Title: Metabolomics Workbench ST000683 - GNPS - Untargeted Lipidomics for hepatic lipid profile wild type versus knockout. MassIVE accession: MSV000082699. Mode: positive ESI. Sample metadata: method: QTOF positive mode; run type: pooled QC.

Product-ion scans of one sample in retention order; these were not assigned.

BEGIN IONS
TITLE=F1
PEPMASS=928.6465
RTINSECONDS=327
184.0713 9
430.3793 2
464.4458 1
623.4958 1
651.5338 20
754.5383 87
800.5265 1
802.5597 2
828.5515 1
868.4763 1
911.5825 3
928.6469 100
END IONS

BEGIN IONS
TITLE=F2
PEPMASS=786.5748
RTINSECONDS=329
184.0730 3
263.2357 2
311.2573 2
313.2736 17
337.2733 15
339.2899 4
513.3026 3
575.5013 32
593.5157 6
600.5063 1
601.5111 10
645.4875 100
728.5184 1
END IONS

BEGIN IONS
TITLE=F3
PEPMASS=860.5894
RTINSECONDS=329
184.0727 2
301.1442 1
311.2354 1
339.2880 7
385.2761 2
413.2639 32
414.2710 27
469.3655 5
470.3684 5
561.3046 1
619.4765 1
649.5238 1
667.5256 3
675.5361 8
743.4568 1
773.4805 1
800.5152 2
802.5387 19
804.5539 1
843.5411 1
843.6561 1
860.5966 100
END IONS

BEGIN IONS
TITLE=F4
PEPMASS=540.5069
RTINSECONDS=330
59.0627 29
88.1145 7
151.0801 2
165.0897 3
181.1260 4
191.1081 4
193.0856 1
235.0934 3
253.0939 2
253.1141 6
271.1178 4
284.1870 3
452.3691 8
487.3832 3
523.4047 9
540.5052 100
END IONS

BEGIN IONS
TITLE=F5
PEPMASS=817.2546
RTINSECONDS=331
59.0629 7
179.1061 13
184.0733 55
185.0801 13
219.1765 31
340.2873 8
363.2824 10
364.2852 9
429.3617 8
470.2183 8
564.3420 7
582.3562 6
600.5065 9
601.5164 11
628.5225 5
628.5404 6
632.3453 8
641.5045 23
730.5383 21
758.4237 23
758.5399 9
759.5704 38
782.5477 8
800.5145 21
800.5531 17
802.5541 5
805.5732 6
817.2535 100
END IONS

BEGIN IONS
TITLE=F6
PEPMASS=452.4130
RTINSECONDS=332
71.0875 10
85.1008 9
100.0407 16
151.0742 20
152.0787 9
165.0901 23
166.0940 12
177.0909 24
178.0931 12
179.1054 9
182.1179 99
191.1058 9
251.1666 9
265.1774 8
266.1825 9
279.1937 11
280.2010 13
293.2118 8
294.2108 11
307.2243 8
308.2283 17
321.2460 9
322.2468 16
336.2649 11
374.3148 22
392.3264 48
409.3318 9
410.3342 100
END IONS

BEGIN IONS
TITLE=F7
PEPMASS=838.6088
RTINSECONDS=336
184.0731 11
755.5369 1
780.5544 100
838.6035 37
END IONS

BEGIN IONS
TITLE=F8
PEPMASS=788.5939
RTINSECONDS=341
184.0728 20
603.5331 1
647.4983 24
679.5167 1
730.5383 100
756.5609 2
780.5522 35
788.5911 62
END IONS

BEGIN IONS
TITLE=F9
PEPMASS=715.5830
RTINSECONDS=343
125.0014 1
155.0113 1
184.0731 26
285.2455 1
286.2451 1
287.2421 1
288.2406 2
313.2728 3
314.2763 2
393.2447 1
394.2480 1
442.2458 1
572.4730 3
574.4850 6
599.5085 1
600.5063 42
697.6225 1
698.4952 9
713.2708 1
713.3100 1
715.5736 100
END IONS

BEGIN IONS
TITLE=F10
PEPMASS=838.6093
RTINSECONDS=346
184.0727 11
651.5348 2
652.5380 4
653.5407 22
780.5550 100
830.5651 9
END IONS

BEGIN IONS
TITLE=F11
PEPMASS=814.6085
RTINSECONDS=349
184.0730 13
671.5051 1
672.5072 2
673.5105 21
755.4589 1
756.5554 100
780.5499 2
781.5610 2
END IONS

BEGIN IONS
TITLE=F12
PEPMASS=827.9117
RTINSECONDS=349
124.9986 5
146.9813 6
184.0736 100
185.0741 9
525.3849 3
599.4935 4
623.4991 4
627.5380 10
644.4644 27
645.4822 78
756.5499 3
768.4415 5
768.4708 16
769.4800 82
769.5526 7
769.6010 3
781.5741 3
797.0204 5
801.5409 4
802.5393 11
803.5548 4
804.5692 4
806.5289 8
806.5665 30
807.5740 46
808.5757 19
809.5904 94
810.5936 4
END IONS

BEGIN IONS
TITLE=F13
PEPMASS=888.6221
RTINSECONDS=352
184.0732 7
341.3057 5
342.3089 4
627.5322 18
628.5388 100
830.5701 77
END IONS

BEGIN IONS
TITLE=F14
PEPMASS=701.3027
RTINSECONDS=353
184.0720 100
340.2924 10
575.4981 5
603.5280 23
666.5250 39
683.5669 5
END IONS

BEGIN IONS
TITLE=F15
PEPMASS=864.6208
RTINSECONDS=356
184.0732 10
806.5705 100
864.6242 17
END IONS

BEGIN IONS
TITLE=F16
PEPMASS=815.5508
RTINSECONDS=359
184.0730 12
185.0758 2
628.5383 4
629.5408 3
630.5448 12
674.5231 2
756.5549 9
757.5590 100
END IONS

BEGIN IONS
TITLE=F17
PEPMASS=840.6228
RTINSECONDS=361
184.0734 12
655.5581 2
757.5554 1
782.5704 100
840.6187 22
END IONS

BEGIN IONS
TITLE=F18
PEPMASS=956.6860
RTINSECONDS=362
184.0730 11
782.5695 100
956.6797 92
END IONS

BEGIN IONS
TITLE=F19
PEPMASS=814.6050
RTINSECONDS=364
184.0732 12
341.3053 2
342.3081 2
343.3109 1
603.5296 1
627.5359 5
628.5379 8
629.5399 39
673.5209 76
756.5475 2
756.5737 2
806.5696 100
807.5741 1
END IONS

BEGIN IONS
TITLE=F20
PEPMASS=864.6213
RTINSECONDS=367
184.0732 11
806.5701 100
807.5672 1
864.6215 18
END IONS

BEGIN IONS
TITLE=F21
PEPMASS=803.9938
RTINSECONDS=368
146.9783 1
184.0743 77
185.0733 2
185.0833 2
478.3163 2
497.3500 3
599.4941 3
603.5312 1
603.5510 2
604.5402 3
621.4880 29
663.5271 3
717.5776 1
732.5562 2
745.4412 4
745.4857 22
782.5696 64
783.5126 2
783.5745 100
784.5763 37
801.9765 2
802.0360 3
END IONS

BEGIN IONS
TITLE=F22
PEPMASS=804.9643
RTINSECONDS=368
125.0003 2
146.9824 5
184.0732 100
185.0772 6
186.0785 3
313.2846 2
550.3298 6
599.5067 5
600.4895 2
604.5367 3
621.4847 54
622.4855 37
645.4824 3
717.5936 2
745.4792 45
746.4747 36
759.5942 3
769.4800 10
782.5740 47
783.5703 23
784.5701 28
785.5901 12
786.5660 6
END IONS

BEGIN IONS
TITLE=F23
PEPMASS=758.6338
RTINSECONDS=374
86.0976 5
124.9998 12
166.0623 3
184.0727 100
184.8567 6
184.9615 5
185.0654 4
185.1676 5
478.3277 3
496.3402 8
502.3285 3
575.5019 3
756.1534 18
END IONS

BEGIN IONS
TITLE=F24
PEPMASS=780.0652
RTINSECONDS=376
146.9815 7
184.0729 62
185.0776 5
575.5040 20
597.4840 75
623.5012 8
624.5082 12
625.5101 21
721.4771 100
758.5692 58
759.5734 90
760.5743 52
END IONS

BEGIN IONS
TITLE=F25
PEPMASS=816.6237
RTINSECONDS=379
184.0737 13
675.5347 3
758.5678 100
806.5740 1
807.5731 1
808.5861 12
809.5760 1
816.6183 25
END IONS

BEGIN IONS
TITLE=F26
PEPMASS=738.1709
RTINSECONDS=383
120.9673 10
164.0066 16
311.2432 9
439.2164 19
575.5081 80
597.4841 100
597.5258 6
599.5026 24
600.5156 9
623.5101 7
623.5374 13
695.4576 49
721.4744 5
END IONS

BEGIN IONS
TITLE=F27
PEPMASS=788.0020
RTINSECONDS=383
125.0002 5
184.0723 100
185.0745 34
186.0765 27
187.0813 4
647.4883 4
784.5836 10
785.0817 3
END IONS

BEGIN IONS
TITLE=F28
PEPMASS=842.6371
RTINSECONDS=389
184.0732 12
784.5844 100
785.5866 1
842.6379 20
END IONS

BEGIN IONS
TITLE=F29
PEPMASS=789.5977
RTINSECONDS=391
164.0068 1
184.0728 8
185.0775 3
186.0781 4
187.0797 1
188.0839 1
339.2910 1
604.5211 1
605.5588 1
626.5184 1
648.5029 12
649.5186 39
730.4761 1
731.6066 6
746.4790 6
784.5956 1
787.0387 1
789.5958 100
END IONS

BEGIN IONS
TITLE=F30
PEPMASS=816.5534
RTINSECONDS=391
184.0734 5
631.5634 2
675.5347 100
758.5699 11
816.5609 100
END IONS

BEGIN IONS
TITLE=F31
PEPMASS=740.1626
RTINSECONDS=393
313.2739 11
330.2800 1
599.5026 100
END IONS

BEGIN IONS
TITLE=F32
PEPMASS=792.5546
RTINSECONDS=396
184.0735 12
365.3057 7
651.5333 100
734.5692 33
792.5627 80
END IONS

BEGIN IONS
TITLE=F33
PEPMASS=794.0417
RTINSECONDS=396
184.0725 24
185.0761 3
186.0756 1
365.3075 4
366.3098 5
367.3151 2
611.4988 5
625.5189 17
651.5359 11
652.5363 62
653.5409 100
734.5590 4
735.4964 6
735.5694 39
736.5725 26
756.5392 1
784.5788 1
785.5898 1
END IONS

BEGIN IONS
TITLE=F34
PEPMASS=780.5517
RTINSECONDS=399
184.0727 6
339.2881 2
597.4932 1
625.5184 29
637.5175 1
638.5162 2
639.5262 29
721.4644 1
721.4924 1
734.5781 1
735.5662 1
760.5986 1
780.5547 100
END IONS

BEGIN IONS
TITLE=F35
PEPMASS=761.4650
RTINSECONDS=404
86.0981 4
125.0003 10
184.0731 100
184.8566 5
184.9617 6
185.0754 38
496.3394 4
497.3424 5
505.3472 2
578.5217 3
759.1613 22
END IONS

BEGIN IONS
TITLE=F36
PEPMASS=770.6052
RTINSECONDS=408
184.0735 14
627.5100 1
627.5428 3
628.5367 5
629.5400 45
768.1373 1
770.5984 100
END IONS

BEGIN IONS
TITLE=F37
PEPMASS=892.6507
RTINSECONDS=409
184.0730 11
506.3853 1
526.3134 4
619.5372 1
652.5186 2
707.5899 3
810.5721 5
810.6027 22
810.6539 4
832.5234 2
832.5718 3
834.6042 100
834.6707 1
892.6452 36
END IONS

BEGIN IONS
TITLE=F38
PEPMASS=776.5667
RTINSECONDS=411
184.0720 2
292.2976 1
305.2873 1
313.2593 1
361.2730 1
387.2900 27
388.2410 1
389.2926 1
389.3100 1
390.2800 13
416.2913 1
464.3139 1
484.2733 1
510.2769 1
510.3037 1
635.5427 13
758.5470 1
776.5601 100
END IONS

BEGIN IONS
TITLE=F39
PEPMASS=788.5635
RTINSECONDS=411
124.9997 5
184.0731 100
185.0762 49
186.0779 22
786.0946 10
END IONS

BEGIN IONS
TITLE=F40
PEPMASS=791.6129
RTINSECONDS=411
184.0727 1
341.3062 1
650.5259 1
651.5359 100
791.6161 15
END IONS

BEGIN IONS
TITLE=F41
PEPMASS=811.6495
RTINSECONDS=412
86.0974 4
124.9999 10
166.0626 2
184.0726 100
184.8562 4
184.9611 6
185.0750 38
524.3704 4
525.3748 5
527.3319 2
809.0198 23
END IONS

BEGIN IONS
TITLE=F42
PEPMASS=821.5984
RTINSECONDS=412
125.0002 2
170.0570 1
184.0729 15
185.0787 1
342.3080 1
526.3212 1
649.5125 9
651.5445 3
652.5370 28
679.5565 1
679.5878 1
680.5411 1
680.5790 5
773.5051 7
773.5460 2
774.5148 2
786.5813 3
788.6042 1
808.5503 1
808.5824 1
810.6005 59
811.5989 13
811.6536 1
812.5887 2
812.6255 3
813.6432 3
821.6078 100
END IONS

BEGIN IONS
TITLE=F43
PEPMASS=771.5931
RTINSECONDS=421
184.0738 3
341.3065 3
342.3094 5
343.3114 5
344.3159 2
627.5353 2
628.5395 23
629.5437 20
630.5465 100
END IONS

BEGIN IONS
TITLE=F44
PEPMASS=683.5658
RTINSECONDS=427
119.0856 2
131.0846 2
133.1003 3
161.1319 2
171.1155 3
173.1307 2
185.1306 2
201.1625 2
203.1789 3
227.1784 3
269.2271 4
270.2292 3
287.2350 2
293.2258 6
294.2299 6
311.2348 8
312.2401 9
337.2741 96
338.2777 100
339.2908 3
340.2935 3
361.2738 17
362.2768 21
385.2746 15
386.2779 20
574.4743 2
648.5056 41
666.5150 64
END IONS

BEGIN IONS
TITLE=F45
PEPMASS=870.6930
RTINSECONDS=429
184.0730 10
812.6175 100
813.6193 2
END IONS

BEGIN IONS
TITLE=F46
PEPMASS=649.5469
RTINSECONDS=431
59.0632 20
275.2070 1
340.2795 1
340.3069 1
614.4817 1
614.5054 1
614.5237 1
649.5546 100
END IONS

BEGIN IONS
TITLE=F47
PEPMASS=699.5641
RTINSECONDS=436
59.0629 19
184.0742 3
303.2192 2
337.2865 1
601.5092 6
699.5713 100
END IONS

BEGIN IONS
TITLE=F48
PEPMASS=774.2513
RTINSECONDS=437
164.0085 4
184.0724 100
185.0760 7
355.0688 10
371.1002 8
463.2174 5
611.5420 4
631.5621 4
632.5587 4
633.5261 28
731.4972 71
762.5999 5
772.1328 5
774.2564 22
END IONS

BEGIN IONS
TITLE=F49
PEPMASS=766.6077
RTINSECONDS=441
184.0736 16
186.0778 1
280.2993 1
339.2926 2
378.2770 4
389.3059 11
611.5396 1
625.5172 26
766.6039 100
END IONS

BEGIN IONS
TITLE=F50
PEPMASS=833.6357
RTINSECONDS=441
184.0744 6
355.0740 1
371.1120 1
605.5560 3
649.5241 1
650.5196 2
650.5836 11
746.5767 1
773.5010 1
774.4944 1
774.5733 18
775.6167 1
833.6425 100
END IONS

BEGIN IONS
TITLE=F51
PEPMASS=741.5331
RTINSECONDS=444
100.1122 2
101.1114 1
175.1174 2
264.2617 2
265.2728 2
313.2721 4
314.2766 5
319.1905 2
345.2150 1
367.1971 3
368.1958 3
369.1909 3
369.2098 1
424.2267 1
425.2631 1
506.3661 2
549.4935 2
550.4863 12
599.5035 9
600.5056 77
601.5039 3
626.5172 6
681.4570 2
681.4774 4
706.5748 1
723.5958 2
724.5257 1
741.5239 100
END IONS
